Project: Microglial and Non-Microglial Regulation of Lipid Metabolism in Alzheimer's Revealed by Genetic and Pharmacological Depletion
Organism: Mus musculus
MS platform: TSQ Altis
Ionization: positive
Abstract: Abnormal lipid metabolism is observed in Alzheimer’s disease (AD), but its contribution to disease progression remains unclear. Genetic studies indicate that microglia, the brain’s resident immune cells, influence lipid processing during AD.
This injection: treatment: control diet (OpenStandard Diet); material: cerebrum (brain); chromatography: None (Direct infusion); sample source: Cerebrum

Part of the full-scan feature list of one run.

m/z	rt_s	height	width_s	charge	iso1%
754.6	5	1.7e5	4	-	-
752.7	8	1.5e5	4	-	-
707.9	8	1.3e5	4	-	-
696.5	8	1.3e5	7	-	-
734.5	9	4.1e5	5	-	-
779.1	9	2.0e5	4	-	-
808.6	10	2.2e5	10	-	-
581.9	11	1.9e5	7	-	-
731.7	11	1.1e5	7	-	-
692.9	12	1.7e5	7	-	-
714.4	13	8.6e5	3	-	-
753.6	13	2.3e5	13	-	-
797.8	13	1.4e5	4	-	-
758.5	15	1.3e5	4	-	-
842.4	17	1.5e6	3	-	-
843.5	17	1.5e6	3	1	48
